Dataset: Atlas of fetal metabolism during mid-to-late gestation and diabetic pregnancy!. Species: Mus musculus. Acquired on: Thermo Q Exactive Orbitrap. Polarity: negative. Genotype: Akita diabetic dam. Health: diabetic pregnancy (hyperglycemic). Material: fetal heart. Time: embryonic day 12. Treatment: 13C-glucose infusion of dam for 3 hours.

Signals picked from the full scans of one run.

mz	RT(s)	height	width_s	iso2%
135.0398	102	1.9e5	25	-
297.1700	102	1.9e5	22	-
486.3426	105	2.8e5	19	-
229.1439	105	2.5e5	23	-
221.0940	105	2.1e5	14	-
247.1549	105	1.9e5	17	-
125.0958	105	1.6e5	17	-
413.1924	105	1.4e5	11	-
115.0022	105	1.4e5	81	-
159.1379	108	2.3e5	11	-
398.3269	108	2.2e5	19	-
153.0910	108	2.1e5	17	-
295.0818	108	1.6e5	17	-
271.1191	108	1.6e5	25	-
226.1805	111	2.6e5	19	-
299.2221	111	2.5e5	19	-
111.0439	111	1.1e5	20	-
136.0391	113	2.9e5	11	-
156.1018	113	2.2e5	14	-
301.2012	113	2.2e5	14	-
795.5562	113	1.8e5	25	-
139.0752	113	1.7e5	17	-
201.1123	116	2.8e5	20	-
445.1135	116	2.6e5	14	-
183.1016	116	2.6e5	25	-
243.1231	116	2.3e5	17	-
241.1075	116	2.2e5	20	-
211.0968	116	2.1e5	17	-
239.0918	116	2.1e5	20	-
313.1191	116	2.0e5	14	-
245.1388	116	1.9e5	11	-
229.1075	116	1.9e5	8	-
215.1280	116	1.9e5	23	-
259.1182	116	1.8e5	14	-
197.0811	116	1.7e5	11	-
189.1122	119	2.7e5	11	-
261.1341	119	2.6e5	9	-
173.0808	119	2.6e5	14	-
301.1202	119	2.6e5	9	-
215.0916	119	2.2e5	11	-
213.0762	119	2.1e5	9	-
289.1291	119	2.0e5	9	-
231.1232	119	1.9e5	9	-
201.0759	119	1.7e5	30	-
165.0546	125	1.6e5	30	-
213.9629	125	1.6e5	15	-
171.0110	128	2.8e5	27	-
445.1659	128	1.4e5	21	-
180.0325	128	1.4e5	18	-
220.0641	128	6.4e4	24	-
170.1004	128	4.6e4	24	-
190.0532	131	2.6e5	49	-
103.0751	131	2.4e5	24	-
172.0392	131	2.2e5	27	-
206.0215	131	1.9e5	21	-
214.9872	131	1.7e5	15	-
242.0066	131	1.6e5	18	-
188.0918	131	1.6e5	49	-
162.9568	131	4.9e4	18	-
193.0167	133	1.8e5	24	-
182.9716	133	1.0e5	15	-
161.0808	133	5.6e4	75	-
206.1388	136	1.8e5	40	-
134.0457	136	1.7e5	40	-
171.0552	136	1.1e5	43	-
209.0447	136	4.4e4	12	-
208.0606	136	3.9e4	15	-
176.0453	139	6.8e4	47	-
118.0396	143	2.3e5	25	-
234.0434	143	1.3e5	44	-
120.0202	143	1.2e5	41	-
221.1023	143	4.9e4	46	-
189.0295	146	1.5e5	47	-
105.9879	146	9.8e4	12	-
479.3357	146	9.2e4	22	-
171.1127	146	7.7e4	27	-
76.0300	146	5.4e4	31	-
397.1996	146	5.0e4	25	-
173.0344	149	2.8e5	41	-
108.0204	149	1.4e5	38	-
241.0820	149	9.5e4	32	-
111.0075	149	9.4e4	25	-
116.9582	149	7.6e4	195	-
182.8977	149	5.9e4	37	-
255.1863	149	3.7e4	41	-
133.0509	152	1.8e5	138	-
188.9851	152	1.3e5	16	-
99.0072	152	1.1e5	22	-
126.0547	152	7.9e4	37	-
204.0326	152	6.3e4	30	-
206.0085	152	5.5e4	22	-
217.0709	152	5.3e4	59	-
122.0674	155	2.2e5	25	-
182.9909	155	1.1e5	56	-
189.0756	155	6.1e4	59	-
220.1457	155	4.9e4	41	-
191.0913	155	4.7e4	69	-
93.0332	158	2.2e5	47	-
158.0810	158	1.0e5	56	-
131.0335	158	9.7e4	35	-
96.0078	158	8.1e4	41	-
165.0394	158	6.5e4	26	-
377.1415	158	6.3e4	151	-
167.0565	161	2.4e5	300	-
168.0490	161	1.8e5	294	-
182.9376	161	1.1e5	22	-
232.1182	161	6.5e4	47	-
156.9951	161	6.1e4	22	-
381.2023	161	5.9e4	136	-
205.0246	161	4.6e4	32	-
93.0164	161	4.2e4	497	-
99.0074	164	9.0e4	29	-
208.0945	164	8.7e4	53	-
147.0650	164	8.6e4	38	-
119.0237	164	8.1e4	29	-
166.0133	164	6.3e4	26	-
114.0672	164	5.3e4	48	-
226.1078	164	4.0e4	152	-
390.1082	164	3.6e4	19	-
361.0451	168	1.5e5	54	-
819.5574	168	7.3e4	19	-
173.0444	168	5.0e4	117	-
187.0602	168	4.1e4	76	-
201.0931	168	4.0e4	32	-
170.9958	171	2.2e5	166	-
192.0325	171	1.2e5	35	-
151.0501	171	5.8e4	26	-
271.2274	171	3.9e4	22	-
213.1852	171	3.8e4	25	-
269.0793	171	3.3e4	13	-
155.0702	174	2.6e5	19	-
199.0601	174	2.5e5	19	-
138.0548	174	1.9e5	44	-
154.0623	174	1.6e5	13	-
176.0375	174	1.5e5	47	-
182.9541	174	9.3e4	16	-
190.0171	174	7.4e4	38	-
177.0218	174	6.7e4	35	-
183.0287	174	6.6e4	35	-
418.1582	174	3.7e4	13	-
171.0651	177	1.7e5	25	-
136.0141	177	1.7e5	29	-
250.0362	177	1.4e5	136	-
119.0704	177	1.3e5	32	-
122.9661	177	9.5e4	129	-
121.0554	177	7.5e4	25	-
211.0368	177	7.4e4	38	-
162.0298	177	6.6e4	35	-
182.0085	177	4.9e4	28	-
169.0164	177	4.7e4	22	-
206.0121	177	4.4e4	35	-
184.9867	177	4.3e4	127	-
222.0433	177	3.2e4	25	-
263.0434	177	2.4e4	13	-
153.9803	181	1.9e5	38	-
227.0665	181	1.1e5	35	-
151.0154	181	8.8e4	35	-
127.0390	181	7.2e4	41	-
168.0653	181	6.0e4	54	-
236.0228	181	4.8e4	35	-
144.1098	181	4.2e4	19	-
210.0438	181	3.5e4	35	-
230.1391	181	2.7e4	35	-
421.1679	181	2.6e4	76	-
169.0858	181	2.6e4	38	-
237.1334	181	2.4e4	22	-
182.9880	184	1.2e5	54	-
182.9355	184	1.2e5	77	-
137.0343	184	1.0e5	54	-
172.0967	184	9.8e4	63	-
184.9669	184	7.2e4	51	-
315.1345	184	6.4e4	54	-
121.0005	184	5.5e4	25	-
445.0776	184	4.5e4	25	-
121.1356	184	4.1e4	16	-
185.0444	184	3.6e4	54	-
158.0448	184	3.5e4	47	-
141.0908	184	3.3e4	22	-
156.9420	184	2.7e4	64	-
185.1174	184	2.7e4	51	-
243.1233	184	1.9e4	32	-
206.0457	187	1.5e5	154	-
115.0022	187	1.1e5	28	-
213.0113	187	1.0e5	54	-
188.9385	187	4.6e4	64	-
220.0280	187	4.4e4	48	-
220.9355	187	4.2e4	57	-
298.9130	187	4.1e4	73	-
290.0289	187	3.9e4	105	-
215.0463	187	3.7e4	61	-
201.0871	187	3.0e4	44	-
355.0972	187	2.8e4	89	-
187.1077	187	2.7e4	44	-
135.9861	187	2.6e4	32	-
271.1545	187	2.6e4	19	-
348.1292	187	2.4e4	19	-
204.9125	187	2.3e4	44	-
261.0546	187	2.1e4	25	-
232.9242	187	1.9e4	63	-
98.0234	190	1.0e5	61	-
184.9514	190	3.6e4	41	-
197.9569	190	2.7e4	63	-
138.9862	190	2.6e4	45	-
249.1491	190	2.5e4	252	-
470.0082	190	2.2e4	60	-
138.0183	193	2.3e5	44	-
204.0657	193	2.1e5	35	-
182.9372	193	1.1e5	25	-
162.0761	193	5.0e4	32	-
119.9750	193	3.2e4	22	-
103.0265	193	3.0e4	61	-
166.0775	193	2.7e4	28	-
171.0288	193	2.0e4	19	-
185.0083	193	1.9e4	13	-
428.0910	193	1.8e4	25	-
103.0115	193	1.6e4	28	-
207.0653	196	8.7e4	28	-
136.0390	196	3.8e4	35	-
207.0112	196	1.9e4	19	-
108.0441	196	1.8e4	35	-
250.1446	196	1.6e4	41	-
266.0891	199	7.6e4	41	-
136.9902	199	6.3e4	35	-
239.0162	199	3.9e4	35	-
446.1770	199	3.8e4	32	-
243.1346	199	2.2e4	67	-
430.1937	199	2.0e4	38	-
269.0793	199	1.9e4	35	-
288.0712	199	1.7e4	22	-
142.9973	203	1.8e5	16	-
154.0133	203	1.7e5	32	-
183.0303	203	7.3e4	32	-
186.0396	203	6.1e4	41	-
111.0075	203	5.4e4	45	-
180.0291	203	3.8e4	57	-
218.1888	203	3.6e4	22	-
325.1068	203	3.6e4	54	-
252.0871	203	3.4e4	44	-
185.0269	203	2.8e4	168	-
353.1018	203	2.8e4	29	-
704.3920	203	2.6e4	35	-
322.1070	203	1.8e4	19	-
139.0137	206	1.2e5	42	-
121.0625	206	1.0e5	32	-
198.9533	206	9.1e4	139	-
163.0704	206	7.9e4	48	-
218.0940	206	4.3e4	42	-
182.9970	206	3.9e4	48	-
390.9685	206	3.4e4	51	-
188.0341	206	2.6e4	57	-
218.0178	206	2.5e4	51	-
162.0671	206	2.3e4	38	-
259.1183	206	1.9e4	38	-
203.0554	206	1.8e4	38	-
392.0312	206	1.6e4	51	-
259.0138	209	1.1e5	54	-
198.0035	209	1.0e5	13	-
182.9547	209	1.0e5	95	-
132.0112	209	7.1e4	39	-
163.0171	209	6.8e4	38	-
212.0014	209	5.0e4	22	-
218.0685	209	4.9e4	61	-
182.9301	209	4.9e4	32	-
182.0451	209	3.6e4	42	-
128.0090	209	3.4e4	19	-
163.0264	209	3.2e4	38	-
184.9894	209	3.0e4	57	-
459.1951	209	2.6e4	32	-
223.0753	209	2.2e4	32	-
219.1003	209	2.0e4	38	-
179.0341	209	1.9e4	35	-
114.9350	209	1.6e4	32	-
155.0338	209	1.6e4	32	-
240.0847	212	2.2e5	51	-
198.0762	212	1.3e5	57	-
182.9906	212	1.2e5	63	-
436.1136	212	1.1e5	35	31
429.1904	212	1.1e5	54	-
90.0175	212	9.8e4	35	-
262.0668	212	5.0e4	51	-
336.8980	212	3.5e4	70	-
256.0933	212	3.2e4	32	-
215.0668	212	2.8e4	54	-
256.0588	212	2.8e4	45	-
182.9767	212	2.5e4	67	-
445.1992	212	2.3e4	32	-
86.0234	212	1.7e4	51	-
275.9348	212	1.6e4	38	-
261.1493	212	1.4e4	32	-
114.0547	215	1.6e5	57	-
462.1908	215	1.5e5	76	-
281.0985	215	1.4e5	57	-
322.0765	215	1.1e5	51	-
400.0536	215	1.0e5	45	-
200.0016	215	5.3e4	35	-
177.0758	215	5.1e4	98	-
182.9799	215	4.6e4	32	-
146.0809	215	3.9e4	48	-
114.0185	215	3.5e4	42	-
184.9518	215	3.4e4	102	-
182.9461	215	3.3e4	48	-
451.1725	215	3.3e4	51	-
456.2344	215	2.9e4	48	-
254.0797	215	2.7e4	51	-
485.1993	215	2.5e4	32	-
392.0681	218	1.4e5	48	-
194.0485	218	1.0e5	38	-
187.0966	218	8.4e4	48	-
258.9206	218	7.0e4	83	-
88.0391	218	6.3e4	57	-
218.1138	218	5.5e4	45	-
276.9313	218	5.2e4	114	-
218.0655	218	5.1e4	42	-
321.0802	218	2.9e4	54	-
327.0616	218	2.8e4	35	-
399.0573	218	2.4e4	39	-
182.9496	218	2.3e4	57	-
218.0886	218	2.3e4	35	-
143.0531	218	2.1e4	32	-
136.0062	218	1.7e4	25	-
245.1390	218	1.6e4	32	-
221.0295	222	6.5e4	41	-
144.0290	222	4.4e4	63	-
440.1401	222	3.4e4	22	-
145.0598	222	3.0e4	38	-
165.0548	222	2.9e4	38	-
518.2167	222	2.5e4	67	-
166.0606	222	2.3e4	35	-
202.0714	222	2.2e4	48	-
171.0765	222	1.8e4	29	-
110.9744	225	1.4e5	26	-
115.0023	225	1.1e5	48	-
157.0494	225	9.8e4	64	-
124.9996	225	8.7e4	41	-
164.0013	225	8.6e4	29	-
178.0711	225	7.1e4	51	-
153.0292	225	6.8e4	42	-
165.0293	225	6.4e4	38	-
180.0405	225	2.9e4	45	-
330.0860	225	2.6e4	13	-
133.0598	225	2.5e4	29	-
344.1110	225	2.3e4	19	-
112.0503	228	9.1e4	41	-
107.0595	228	4.8e4	57	-
339.9824	228	4.4e4	35	-
256.1551	228	3.8e4	16	-
251.0782	228	2.5e4	32	-
271.0584	228	2.3e4	38	-
170.0198	228	2.1e4	32	-
99.0069	228	2.1e4	19	-
280.0587	228	1.9e4	32	-
129.9991	228	1.8e4	51	-
361.1615	228	1.5e4	19	-
142.0497	231	2.1e5	51	-
181.0262	231	1.6e5	51	-
385.1281	231	1.1e5	22	-
184.9674	231	6.0e4	26	-
230.1004	231	4.3e4	35	-
400.1371	231	3.6e4	29	-
257.1389	231	2.7e4	73	-
187.9990	231	2.4e4	32	-
299.1087	231	2.4e4	35	-
326.1241	231	2.3e4	51	-
294.0744	231	2.2e4	32	-
194.9051	231	1.9e4	60	-
234.0977	231	1.8e4	22	-
123.0188	231	1.8e4	22	-
166.0241	231	1.7e4	16	-
409.1822	231	1.7e4	13	-
185.0125	235	2.6e5	48	-
190.0711	235	2.4e5	44	-
371.0336	235	1.8e5	48	-
216.0869	235	8.1e4	54	-
175.0602	235	6.8e4	73	-
193.0812	235	5.3e4	38	-
103.0419	235	2.8e4	61	-
109.0394	235	2.8e4	41	-
377.1050	235	2.6e4	26	-
188.0555	235	2.5e4	111	-
93.0000	235	2.2e4	16	-
100.0027	238	3.9e4	29	-
143.0113	238	2.0e4	54	-
298.1056	241	2.2e5	51	-
139.9977	241	1.3e5	25	-
235.0718	241	6.8e4	29	-
296.0995	241	4.8e4	48	-
164.0569	241	2.8e4	29	-
72.9918	241	2.7e4	57	-
379.1716	241	2.6e4	60	-
189.0295	241	2.0e4	28	-
225.0871	241	1.9e4	57	-
203.0317	241	1.9e4	31	-
165.0740	244	2.1e5	25	-
462.1722	244	1.0e5	25	-
179.0106	244	5.7e4	38	-
302.0644	244	4.4e4	13	-
292.1399	244	4.3e4	41	-
359.1242	244	2.9e4	51	-
397.1277	244	2.7e4	16	-
166.0463	244	2.6e4	57	-
